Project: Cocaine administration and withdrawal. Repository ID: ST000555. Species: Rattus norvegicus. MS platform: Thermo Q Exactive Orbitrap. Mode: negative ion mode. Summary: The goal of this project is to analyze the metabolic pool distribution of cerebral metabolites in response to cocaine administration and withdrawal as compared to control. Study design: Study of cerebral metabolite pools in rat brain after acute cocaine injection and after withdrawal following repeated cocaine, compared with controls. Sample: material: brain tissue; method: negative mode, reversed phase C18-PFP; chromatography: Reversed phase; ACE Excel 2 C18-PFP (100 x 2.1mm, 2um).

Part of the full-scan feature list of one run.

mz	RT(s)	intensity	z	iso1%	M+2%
571.4	162	7.9e3	1	50	-
439.5	163	1.1e4	-	-	-
846.3	163	9.5e3	-	-	-
222.6	163	9.5e3	-	-	-
869.2	163	7.2e3	-	-	-
916.4	163	7.0e3	1	76	-
917.2	163	6.2e3	-	-	-
438.2	163	5.6e3	-	-	-
417.3	163	5.5e3	1	37	-
814.3	163	2.0e4	-	-	-
837.1	163	1.6e4	1	79	-
355.2	163	1.2e4	1	20	-
859.3	163	8.0e3	1	59	-
952.3	163	6.4e3	-	-	-
587.9	164	2.1e4	1	37	-
436.1	164	1.5e4	1	31	-
601.8	164	9.2e3	1	38	-
326.1	164	5.5e3	-	-	-
286.2	164	1.0e4	-	-	-
378.1	165	1.9e4	-	-	-
242.2	165	1.6e4	1	27	-
655.3	165	6.6e3	-	-	-
780.6	165	2.4e4	1	34	16
467.2	165	1.1e4	-	-	-
380.2	165	8.3e3	-	-	-
631.3	165	8.2e3	1	56	-
867.1	165	5.6e3	-	-	-
230.2	166	1.7e4	1	22	-
781.1	166	1.5e4	-	-	-
497.9	166	1.3e4	1	28	-
520.2	166	1.3e4	1	42	-
845.2	166	1.2e4	-	-	-
922.3	166	1.1e4	1	44	-
712.0	166	9.3e3	1	36	-
207.0	166	8.5e3	-	-	-
192.1	166	8.4e3	-	-	-
425.3	166	1.2e4	-	-	-
372.3	166	6.5e3	-	-	-
822.5	166	6.2e3	-	-	-
922.8	166	5.5e3	-	-	-
377.2	167	9.4e3	-	-	-
305.0	167	9.3e3	-	-	-
969.1	167	6.4e3	1	41	-
389.2	167	6.2e3	1	36	-
370.2	168	5.5e3	-	-	-
413.4	168	1.0e4	-	-	-
736.2	168	8.2e3	-	-	-
792.4	168	5.8e3	-	-	-
410.3	168	2.3e4	1	24	-
263.1	169	1.2e4	1	21	-
379.2	169	9.5e3	-	-	-
229.1	169	6.4e3	-	-	-
724.3	169	5.6e3	-	-	-
430.2	169	5.5e3	-	-	-
359.2	169	5.5e3	-	-	-
750.1	170	3.4e4	1	36	9
492.4	170	1.8e4	-	-	-
761.4	170	9.8e3	1	30	-
574.2	170	9.0e3	1	57	-
515.4	170	9.4e3	1	39	-
956.3	170	6.7e3	1	45	-
798.7	170	5.9e3	-	-	-
207.0	171	5.5e3	-	-	-
206.1	171	2.1e4	-	-	-
162.2	171	6.0e3	-	-	-
465.1	172	1.6e4	-	-	-
543.2	172	1.0e4	-	-	-
724.7	172	6.4e3	1	71	-
281.3	172	5.7e3	-	-	-
340.2	172	2.2e4	1	22	-
897.7	172	1.3e4	-	-	-
350.1	172	1.1e4	-	-	-
441.2	172	9.0e3	1	43	-
388.2	172	9.0e3	-	-	-
850.8	172	8.6e3	1	76	-
238.1	172	8.1e3	-	-	-
300.1	172	7.7e3	-	-	-
240.1	172	6.8e3	-	-	-
267.2	172	6.3e3	-	-	-
900.2	172	5.7e3	-	-	-
336.1	173	3.4e4	1	25	26
330.1	173	2.1e4	-	-	-
735.1	173	1.3e4	-	-	-
318.1	173	1.2e4	-	-	-
849.8	173	9.5e3	-	-	-
855.1	173	9.1e3	-	-	-
435.1	173	9.1e3	-	-	-
729.6	173	8.8e3	1	28	-
780.8	173	8.6e3	-	-	-
352.3	173	8.3e3	-	-	-
332.2	173	8.2e3	-	-	-
518.2	173	7.8e3	-	-	-
864.0	173	7.7e3	1	53	-
354.2	173	7.7e3	-	-	-
862.1	173	7.4e3	-	-	-
644.0	173	7.3e3	-	-	-
988.2	173	7.0e3	-	-	-
852.9	173	6.8e3	1	41	-
389.2	173	6.7e3	-	-	-
544.1	173	6.5e3	-	-	-
484.2	173	6.1e3	-	-	-
586.2	173	6.1e3	-	-	-
476.2	173	5.8e3	-	-	-
278.2	173	5.8e3	-	-	-
455.2	173	5.7e3	-	-	-
848.2	173	5.6e3	-	-	-
349.3	173	5.5e3	-	-	-
841.0	173	3.2e4	1	44	-
619.2	173	3.2e4	-	-	-
859.2	173	3.2e4	1	37	-
622.2	173	2.7e4	1	42	-
786.4	173	1.3e4	-	-	-
522.1	173	1.1e4	1	53	-
926.1	173	8.4e3	-	-	-
496.2	173	8.1e3	-	-	-
256.2	173	7.2e3	-	-	-
690.5	173	7.1e3	-	-	-
319.2	173	7.0e3	-	-	-
353.4	173	6.3e3	-	-	-
280.4	173	5.9e3	-	-	-
577.4	173	5.7e3	-	-	-
519.2	173	5.6e3	-	-	-
316.1	173	5.6e3	-	-	-
639.9	173	2.9e4	1	40	-
843.1	173	2.2e4	1	41	-
839.0	173	1.9e4	1	44	-
183.0	173	1.9e4	-	-	-
675.9	173	1.6e4	-	-	-
574.3	173	1.1e4	-	-	-
839.9	173	1.1e4	-	-	-
395.2	173	1.0e4	-	-	-
938.9	173	9.0e3	1	67	-
845.0	173	8.9e3	-	-	-
495.2	173	8.9e3	-	-	-
920.1	173	8.5e3	-	-	-
634.1	173	6.9e3	1	61	-
863.0	173	6.9e3	-	-	-
668.4	173	6.8e3	-	-	-
638.1	173	6.8e3	-	-	-
658.1	173	6.6e3	-	-	-
636.3	173	6.6e3	-	-	-
890.1	173	6.1e3	1	74	-
528.8	173	6.0e3	-	-	-
976.9	173	5.9e3	1	77	-
717.9	173	5.9e3	-	-	-
524.2	173	5.9e3	-	-	-
945.8	173	5.8e3	-	-	-
298.2	173	5.8e3	-	-	-
509.2	173	5.6e3	-	-	-
642.0	174	2.1e4	1	50	-
328.2	174	1.9e4	-	-	-
258.1	174	1.4e4	-	-	-
437.1	174	1.3e4	1	34	-
692.9	174	1.2e4	-	-	-
624.1	174	1.1e4	-	-	-
860.9	174	1.1e4	-	-	-
982.9	174	1.0e4	-	-	-
993.0	174	9.4e3	-	-	-
578.1	174	9.1e3	-	-	-
662.1	174	9.1e3	-	-	-
178.2	174	8.8e3	-	-	-
906.1	174	8.6e3	-	-	-
769.0	174	8.2e3	-	-	-
870.3	174	8.1e3	-	-	-
428.2	174	7.9e3	-	-	-
761.5	174	7.5e3	-	-	-
857.8	174	7.3e3	-	-	-
500.6	174	7.2e3	-	-	-
600.2	174	7.1e3	-	-	-
151.0	174	6.9e3	-	-	-
941.0	174	6.9e3	-	-	-
910.2	174	6.7e3	-	-	-
296.1	174	6.1e3	-	-	-
964.8	174	6.1e3	-	-	-
908.5	174	5.9e3	-	-	-
777.2	174	5.7e3	-	-	-
748.7	174	2.4e4	1	51	-
474.3	174	2.3e4	1	29	-
560.5	174	1.9e4	1	22	-
660.3	174	1.8e4	-	-	-
781.7	174	1.0e4	-	-	-
857.2	174	7.5e3	-	-	-
980.4	174	7.0e3	-	-	-
930.1	174	6.5e3	-	-	-
344.3	174	6.3e3	-	-	-
802.0	174	6.0e3	1	67	-
587.0	174	5.6e3	-	-	-
581.1	175	2.2e4	-	-	-
739.0	175	1.4e4	-	-	-
583.2	175	1.3e4	-	-	-
383.1	175	1.0e4	-	-	-
751.1	175	9.9e3	-	-	-
584.1	175	9.6e3	-	-	-
966.1	175	8.4e3	1	68	-
982.4	175	7.7e3	-	-	-
585.0	175	7.5e3	-	-	-
663.1	175	7.2e3	-	-	-
934.0	175	7.0e3	1	45	-
466.2	175	6.7e3	-	-	-
964.1	175	6.6e3	-	-	-
